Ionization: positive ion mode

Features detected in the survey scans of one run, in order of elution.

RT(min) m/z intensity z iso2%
6.49 115.972 1.4e1 - -
6.50 128.955 5.7e1 - -
6.51 112.961 1.2e1 - -
6.55 141.963 3.6e1 - -
6.58 186.957 3.6e1 - -
6.60 130.012 2.0e1 - -
6.60 143.040 1.2e1 - -
6.61 315.220 5.9e1 - -
6.62 567.286 6.0e1 - -
6.62 301.244 4.2e1 - -
6.62 271.195 3.4e1 - -
6.62 171.989 1.4e1 - -
6.65 186.951 3.7e1 - -
6.66 115.970 1.9e1 - -
6.66 102.019 1.3e1 - -
6.71 647.223 1.2e1 - -
6.72 158.005 4.1e1 - -
6.73 130.971 6.6e1 - -
6.73 110.022 2.1e1 - -
6.75 557.142 1.8e1 - -
6.77 111.988 2.3e1 - -
6.80 154.989 1.8e1 - -
6.81 145.937 1.7e1 - -
6.82 130.973 6.7e1 - -
6.82 791.176 2.3e1 - -
6.85 114.972 1.4e1 - -
6.86 186.955 4.3e1 - -
6.89 110.023 1.9e1 - -
6.90 158.003 4.1e1 - -
6.90 130.014 2.2e1 - -
6.90 111.985 1.9e1 - -
6.91 111.023 6.9e1 - -
6.98 273.176 2.2e1 - -
6.98 115.968 1.6e1 - -
6.98 349.187 1.2e1 - -
7.00 557.138 7.2e1 - -
7.00 631.101 3.1e1 - -
7.00 491.107 1.2e1 - -
7.01 128.953 5.3e1 - -
7.03 145.933 1.2e1 - -
7.04 509.117 1.3e1 - -
7.05 112.021 2.6e1 - -
7.05 111.989 2.3e1 - -
7.05 139.991 1.4e1 - -
7.07 100.514 1.4e1 - -
7.08 330.059 5.3e1 - -
7.08 141.963 4.0e1 - -
7.09 685.056 2.0e1 - -
7.09 169.975 1.7e1 - -
7.09 112.961 1.3e1 - -
7.09 186.955 3.7e1 - -
7.10 158.007 3.2e1 - -
7.10 110.022 2.2e1 - -
7.11 549.097 4.5e1 - -
7.11 159.967 1.7e1 - -
7.15 475.316 2.8e1 - -
7.15 386.144 1.9e1 - -
7.15 908.238 1.7e1 - -
7.15 365.114 5.6e1 - -
7.15 695.348 4.3e1 - -
7.15 167.142 3.8e1 - -
7.15 171.106 3.3e1 - -
7.15 1094.429 3.2e1 - -
7.15 594.241 2.9e1 - -
7.16 159.118 7.5e1 - -
7.16 177.126 7.4e1 - -
7.16 585.367 6.1e1 - -
7.16 360.255 5.5e1 - -
7.16 135.120 5.4e1 - -
7.16 1092.413 5.2e1 - -
7.16 622.401 4.3e1 - -
7.16 125.098 2.0e1 - -
7.16 179.144 1.9e1 - -
7.16 328.230 1.9e1 - -
7.17 374.269 5.4e1 - -
7.17 307.078 5.1e1 - -
7.17 1093.395 2.9e1 - -
7.18 558.140 2.0e1 - -
7.20 557.128 6.5e1 - -
7.20 158.009 2.6e1 - -
7.21 598.279 1.9e1 - -
7.22 128.953 4.8e1 - -
7.23 111.984 2.2e1 - -
7.24 158.004 3.3e1 - -
7.26 113.968 7.4e1 - -
7.26 112.020 2.8e1 - -
7.26 141.964 3.4e1 - -
7.26 159.966 1.3e1 - -
7.28 115.968 1.7e1 - -
7.30 102.018 2.4e1 - -
7.30 100.513 1.7e1 - -
7.31 111.988 2.8e1 - -
7.34 112.022 3.2e1 - -
7.36 130.970 5.8e1 - -
7.36 112.961 1.5e1 - -
7.37 154.987 1.8e1 - -
7.37 143.964 1.6e1 - -
7.38 331.068 2.1e1 - -
7.38 130.015 1.5e1 - -
7.40 186.957 4.7e1 - -
7.40 401.164 2.5e1 - -
7.41 396.201 3.8e1 - -
7.41 127.042 1.8e1 - -
7.42 128.955 5.1e1 - -
7.42 158.002 3.1e1 - -
7.42 156.971 1.1e1 - -
7.43 110.024 2.4e1 - -
7.45 100.512 1.3e1 - -
7.46 130.969 6.4e1 - -
7.46 599.133 4.1e1 - -
7.46 269.164 1.6e1 - -
7.46 159.969 1.3e1 - -
7.48 145.937 1.2e1 - -
7.48 241.878 1.1e1 - -
7.48 111.524 1.3e1 - -
7.49 102.018 1.4e1 - -
7.50 100.515 1.4e1 - -
7.51 555.123 2.5e1 - -
7.51 110.021 1.9e1 - -
7.52 285.053 3.9e1 - -
7.52 211.131 3.4e1 - -
7.52 148.127 1.7e1 - -
7.53 283.059 4.8e1 - -
7.53 193.121 1.7e1 - -
7.54 115.965 1.2e1 - -
7.58 376.286 6.1e1 - -
7.58 349.252 2.0e1 - -
7.58 667.391 2.0e1 - -
7.59 1045.568 6.8e1 - -
7.59 267.063 6.1e1 - -
7.59 426.149 5.3e1 - -
7.59 283.101 2.4e1 - -
7.59 117.075 1.9e1 - -
7.59 109.103 1.6e1 - -
7.59 269.084 1.5e1 - -
7.59 153.093 1.2e1 - -
7.59 699.382 6.6e1 - -
7.59 362.273 6.4e1 - -
7.59 313.227 6.1e1 - -
7.59 171.100 5.9e1 - -
7.59 151.113 5.6e1 - -
7.59 723.344 5.1e1 - -
7.59 259.198 5.0e1 - -
7.59 401.190 3.4e1 - -
7.59 125.100 2.7e1 - -
7.59 111.085 2.1e1 - -
7.59 727.336 1.6e1 - -
7.59 580.266 1.4e1 - -
7.60 710.344 6.3e1 1 -
7.60 267.058 6.1e1 - -
7.60 167.141 5.7e1 - -
7.60 882.399 3.7e1 1 -
7.60 482.287 3.6e1 - -
7.60 107.089 2.6e1 - -
7.60 697.340 2.3e1 - -
7.61 257.218 4.4e1 - -
7.62 612.258 5.5e1 - -
7.63 165.127 3.4e1 - -
7.64 130.015 1.2e1 - -
7.64 186.960 2.8e1 - -
7.66 130.971 4.6e1 - -
7.69 536.118 2.6e1 - -
7.70 133.103 7.4e1 - -
7.70 137.132 7.3e1 - -
7.70 119.091 7.0e1 - -
7.70 749.243 6.1e1 - -
7.70 480.210 5.2e1 - -
7.70 273.075 4.9e1 - -
7.70 105.076 4.6e1 - -
7.70 598.272 4.3e1 - -
7.70 268.073 3.5e1 - -
7.70 121.104 3.5e1 - -
7.70 115.080 2.3e1 - -
7.70 275.077 1.4e1 - -
7.70 505.180 1.2e1 - -
7.70 135.120 5.9e1 - -
7.70 227.117 4.3e1 - -
7.70 720.299 2.8e1 - -
7.70 137.098 1.6e1 - -
7.76 112.020 3.6e1 - -
7.79 100.514 1.5e1 - -
7.80 156.965 1.5e1 - -
7.81 111.988 2.7e1 - -
7.81 110.021 2.9e1 - -
7.81 112.963 1.3e1 - -
7.82 130.012 1.9e1 - -
7.82 268.065 1.8e1 - -
7.83 128.955 6.0e1 - -
7.87 115.970 2.1e1 - -
7.89 467.247 1.4e1 - -
7.90 524.230 2.5e1 - -
7.91 141.963 4.6e1 - -
7.91 449.238 1.1e1 - -
7.92 679.220 5.3e1 - -
7.92 158.003 3.9e1 - -
7.92 127.041 1.3e1 - -
7.93 682.230 4.6e1 - -
7.93 680.218 4.4e1 - -
7.94 1187.569 1.4e1 - -
7.95 513.256 7.4e1 - -
7.95 487.253 4.3e1 - -
7.95 1223.458 2.8e1 - -
7.95 643.195 2.0e1 - -
7.96 299.228 5.9e1 - -
7.96 485.261 4.4e1 - -
7.96 1222.458 2.0e1 - -
7.97 605.246 2.9e1 - -
7.97 529.241 2.9e1 - -
7.97 636.184 4.8e1 - -
7.97 139.988 1.6e1 - -
7.98 565.259 3.8e1 - -
7.98 583.265 1.5e1 - -
7.99 111.985 1.7e1 - -
8.00 102.019 1.7e1 - -
8.02 159.960 1.5e1 - -
8.03 186.955 4.5e1 - -
8.03 112.021 4.5e1 - -
8.05 110.026 2.2e1 - -
8.06 158.007 3.4e1 - -
8.07 549.272 7.5e1 - -
8.07 301.242 6.1e1 - -
8.08 130.014 1.5e1 - -
8.08 449.234 1.4e1 - -
8.12 111.523 1.5e1 - -
8.12 145.931 1.3e1 - -
8.13 112.020 4.1e1 - -
8.13 100.517 1.5e1 - -
8.13 154.983 1.5e1 - -
8.13 169.976 1.7e1 - -
8.18 241.880 1.4e1 - -
8.19 158.003 3.5e1 - -
8.19 130.970 6.3e1 - -
8.19 169.981 1.5e1 - -
8.19 100.512 1.5e1 - -
8.20 102.018 1.7e1 - -
8.21 141.958 4.2e1 - -
8.23 113.969 6.3e1 1 -
8.23 159.966 1.1e1 - -
8.26 112.962 2.0e1 - -
8.28 193.161 1.4e1 - -
8.29 130.012 1.7e1 - -
8.29 111.526 1.1e1 - -
8.30 449.241 1.2e1 - -
8.30 228.189 6.4e1 - -
8.31 143.964 1.5e1 - -
8.32 186.958 3.8e1 - -
8.32 110.023 2.5e1 - -
8.33 275.192 1.4e1 - -
8.35 117.965 1.2e1 - -
8.37 186.953 4.1e1 - -
8.39 467.245 2.5e1 - -
8.39 143.960 1.2e1 - -
8.40 171.993 1.4e1 - -
8.41 109.106 2.3e1 - -
8.41 186.955 3.7e1 - -
8.42 385.143 1.1e1 - -
8.43 111.986 2.3e1 - -
8.43 112.966 1.4e1 - -
8.44 156.964 1.6e1 - -
8.46 102.021 1.9e1 - -
8.46 111.521 1.4e1 - -
8.46 497.290 1.2e1 - -
8.48 158.006 3.1e1 - -
8.48 159.963 1.3e1 - -
8.49 115.967 1.8e1 - -
8.50 111.525 1.5e1 - -
8.50 337.254 1.2e1 - -
8.52 139.990 2.1e1 - -
8.52 113.063 1.4e1 - -
8.54 241.879 1.2e1 - -
8.55 169.980 1.7e1 - -
8.57 186.959 4.2e1 - -
8.58 102.023 1.6e1 - -
8.60 158.003 3.6e1 - -
8.60 143.965 1.2e1 - -
8.61 110.020 2.0e1 - -
8.63 112.958 1.7e1 - -
8.63 111.522 1.3e1 - -
8.65 159.961 1.2e1 - -
8.66 265.098 5.3e1 - -
8.66 100.513 1.8e1 - -
8.67 182.960 1.2e1 - -
8.68 449.252 1.5e1 - -
8.69 111.988 2.2e1 - -
8.70 141.963 4.4e1 - -
8.70 184.988 1.1e1 - -
8.71 158.006 3.1e1 - -
8.72 169.982 1.6e1 - -
8.72 111.521 1.4e1 - -
8.74 130.013 1.7e1 - -
8.74 156.968 1.4e1 - -
8.74 139.989 1.9e1 - -
8.77 169.978 1.6e1 - -
8.79 139.983 1.7e1 - -
8.79 100.515 1.8e1 - -
8.81 171.999 1.2e1 - -
8.82 467.260 2.3e1 - -
8.83 111.989 2.8e1 - -
8.83 159.964 1.5e1 - -
8.85 115.964 1.5e1 - -
8.88 154.995 1.2e1 - -
8.89 334.224 3.9e1 - -
8.90 333.188 3.1e1 - -
8.90 257.183 2.8e1 - -
8.90 485.257 1.4e1 - -
8.90 130.011 2.1e1 - -
8.91 536.306 1.8e1 - -
8.92 130.970 4.6e1 - -
8.93 288.278 2.9e1 - -
8.95 102.016 1.8e1 - -
8.95 184.976 1.4e1 - -
8.96 110.023 3.0e1 - -
8.96 111.990 1.9e1 - -
8.97 158.004 3.8e1 - -
8.99 184.983 1.6e1 - -
9.00 112.020 4.8e1 - -
9.01 279.221 3.8e1 - -
9.01 115.969 2.1e1 - -
9.02 139.996 1.8e1 - -
9.05 102.016 1.3e1 - -
9.05 485.259 1.1e1 - -
9.05 145.937 1.1e1 - -
9.06 128.952 3.8e1 - -
9.06 159.966 1.2e1 - -
9.08 141.964 4.1e1 - -
9.08 177.056 1.4e1 - -
9.08 112.961 1.4e1 - -
9.10 475.217 6.0e1 - -
9.10 487.070 4.7e1 - -
9.10 489.078 3.5e1 - -
9.11 827.206 6.6e1 - -
9.11 369.152 6.5e1 - -
9.11 811.242 2.2e1 1 -
9.11 468.198 1.8e1 - -
9.11 222.036 1.4e1 - -
9.11 420.199 1.4e1 - -
9.11 490.060 1.2e1 - -
9.12 488.236 4.9e1 - -
9.12 147.067 3.7e1 - -
9.12 119.053 2.1e1 - -
9.12 102.098 2.0e1 - -
9.12 127.042 1.8e1 - -
9.12 263.078 2.4e1 - -
9.12 102.016 1.2e1 - -
9.13 321.033 2.0e1 - -
9.15 130.012 1.5e1 - -
9.17 391.270 1.7e1 - -
9.17 111.524 1.4e1 - -
9.17 114.977 1.3e1 - -
9.17 111.985 1.7e1 - -
9.20 141.965 4.6e1 - -
9.20 169.982 1.1e1 - -
9.23 159.965 1.5e1 - -
9.24 143.045 1.1e1 - -
9.28 417.218 1.3e1 - -
9.30 143.957 1.1e1 - -
9.34 141.963 4.2e1 - -
9.34 241.879 1.4e1 - -
9.34 143.963 1.3e1 - -
9.35 140.992 1.2e1 - -
9.35 113.019 1.1e1 - -
9.36 111.987 1.8e1 - -
9.36 111.525 1.4e1 - -
9.36 156.969 1.3e1 - -
9.38 102.015 1.5e1 - -
9.39 184.988 1.5e1 - -
9.39 159.965 1.4e1 - -
9.40 288.275 3.3e1 - -
9.40 228.266 2.5e1 - -
9.41 113.969 5.8e1 - -
9.43 128.956 5.2e1 - -
9.43 112.019 4.6e1 - -
9.46 165.988 1.3e1 - -
9.48 130.013 2.3e1 - -
9.49 139.991 2.2e1 - -
9.52 143.966 2.2e1 - -
9.52 111.522 1.6e1 - -
9.56 275.191 2.2e1 - -
9.56 102.026 1.3e1 - -
9.57 115.973 2.8e1 - -
9.57 184.984 1.6e1 - -
9.58 140.999 1.2e1 - -
9.61 154.992 1.9e1 - -
9.63 130.969 4.4e1 - -
9.64 158.005 3.5e1 - -
9.65 110.022 2.5e1 - -
9.65 112.522 1.4e1 - -
9.68 141.966 4.8e1 - -
9.68 102.023 1.9e1 - -
9.73 111.987 2.2e1 - -
9.74 128.953 4.4e1 - -
9.76 275.197 1.5e1 - -
9.78 156.994 1.2e1 - -
9.79 130.013 2.2e1 - -
9.80 158.003 3.1e1 - -
9.82 159.965 1.3e1 - -
9.83 113.969 5.3e1 - -
9.83 111.523 1.8e1 - -
9.84 112.020 5.6e1 - -
9.84 141.962 4.0e1 - -
